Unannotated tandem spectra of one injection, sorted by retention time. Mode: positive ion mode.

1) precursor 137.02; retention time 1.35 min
mz	Int.
54.10	76
90.48	158
90.98	103
97.49	98
97.51	101
97.99	402
98.49	91
99.49	261
101.99	107
105.53	103
107.00	640
107.50	101
108.00	73
108.26	75
108.49	350
115.03	108
116.00	999
116.51	92
117.00	87
117.50	171
117.95	87
118.51	153
118.54	100
123.10	80
123.99	87
125.01	82
134.92	87
137.13	85

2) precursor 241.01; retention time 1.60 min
mz	Int.
56.81	53
68.65	43
90.49	58
105.29	44
126.97	43
127.20	47
129.00	47
129.57	45
136.69	50
144.99	44
148.27	54
153.02	45
156.95	53
157.57	49
162.97	999
164.97	119
172.06	49
178.96	81
179.98	45
180.98	405
181.99	76
182.06	46
185.97	54
198.99	78
202.87	47
214.60	49
226.14	44
241.10	66

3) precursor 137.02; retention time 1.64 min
mz	Int.
82.26	62
90.48	89
96.53	123
97.97	51
97.99	300
99.49	214
99.99	57
104.50	60
105.53	54
107.00	458
107.50	59
108.49	217
114.98	50
116.00	999
116.50	61
117.00	62
117.50	178
118.51	155
119.01	52
125.01	131
126.53	74
127.51	124
128.02	69
129.01	58
133.98	74
134.98	147
135.04	54
137.01	54

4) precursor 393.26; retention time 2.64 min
mz	Int.
93.42	59
97.76	58
124.93	61
139.14	55
195.05	65
197.12	61
211.03	47
231.09	69
245.93	70
253.00	63
300.94	70
301.42	57
308.89	71
311.16	55
311.19	53
312.14	81
318.11	67
329.17	47
332.50	78
337.10	65
349.38	47
363.05	61
391.18	49
393.21	999

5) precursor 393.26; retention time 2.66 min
mz	Int.
67.11	80
77.01	62
140.97	60
149.02	101
162.52	59
174.45	62
195.89	62
233.10	81
238.98	62
243.95	57
270.92	66
284.68	64
286.93	62
302.58	62
312.32	66
312.97	59
317.17	66
336.41	67
345.95	62
347.19	64
348.10	66
351.82	66
361.83	71
364.20	66
369.22	69
373.89	99
374.18	62
393.21	999

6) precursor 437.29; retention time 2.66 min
mz	Int.
71.63	87
101.06	75
140.05	100
197.03	75
241.19	81
329.77	99
331.07	83
335.12	99
353.07	69
380.72	77
391.23	85
435.21	106
437.23	999
437.30	81

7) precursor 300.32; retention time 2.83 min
mz	Int.
123.12	31
125.03	22
130.09	26
140.14	103
142.06	26
161.22	28
162.97	33
166.13	22
179.97	25
182.42	25
209.15	32
211.03	23
218.12	23
220.93	33
232.03	25
235.17	37
240.99	31
250.72	26
257.24	36
259.01	22
259.08	24
263.73	47
273.15	24
274.00	26
286.11	27
289.09	30
291.78	23
300.28	999

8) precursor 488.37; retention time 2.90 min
mz	Int.
66.51	61
152.05	71
168.10	65
207.47	81
278.21	60
294.61	61
303.13	70
312.13	66
341.19	57
343.08	58
345.18	128
345.99	71
347.04	58
347.90	57
412.51	62
413.50	74
425.68	71
433.93	57
434.02	66
437.12	65
448.08	61
451.78	61
472.79	65
485.35	64
486.35	71
488.03	58
488.19	64
488.30	999

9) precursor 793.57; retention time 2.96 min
mz	Int.
159.10	100
170.12	67
282.92	100
328.92	78
352.14	76
464.24	78
488.30	78
510.30	91
524.14	67
531.37	89
533.37	76
542.22	71
581.30	63
583.55	65
592.87	78
673.20	78
676.34	67
687.39	67
689.09	67
698.74	67
715.73	69
721.13	73
732.16	74
732.95	67
746.94	73
752.17	110
793.46	999

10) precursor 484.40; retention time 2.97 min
mz	Int.
55.71	549
124.01	360
136.09	432
162.97	333
209.14	333
211.77	342
216.14	351
226.67	378
235.05	441
243.94	387
247.09	360
268.99	378
283.93	378
287.10	369
327.19	495
337.25	693
341.12	351
344.37	342
384.18	468
394.53	333
398.96	441
403.11	351
413.27	702
430.29	387
441.90	441
466.32	621
470.29	675
484.34	999

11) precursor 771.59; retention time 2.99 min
mz	Int.
154.12	152
170.12	122
185.17	181
186.15	162
188.05	536
189.07	100
190.05	125
205.08	333
206.08	179
226.95	159
232.16	87
245.06	89
260.16	76
292.19	138
293.19	100
308.59	100
464.25	111
482.26	97
496.27	132
497.26	100
545.25	78
557.34	97
560.34	97
653.75	90
727.49	78
739.45	268
740.46	185
771.48	999

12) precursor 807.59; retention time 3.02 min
mz	Int.
189.09	20
221.17	23
226.95	19
234.94	25
243.11	19
348.26	21
444.78	20
463.35	23
502.79	18
526.20	21
527.74	20
559.65	22
575.61	20
589.97	20
608.25	24
632.31	22
657.19	25
684.61	18
686.67	22
690.36	45
725.94	22
733.34	25
745.20	19
803.45	20
805.88	21
807.37	23
807.48	999
807.73	21

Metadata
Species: Cyanobacteria
Acquired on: maXis
Preparation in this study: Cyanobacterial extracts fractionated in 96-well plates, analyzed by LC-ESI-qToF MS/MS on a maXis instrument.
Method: LC-ESI-qToF MS/MS, maXis
Data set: Cyanobacteria
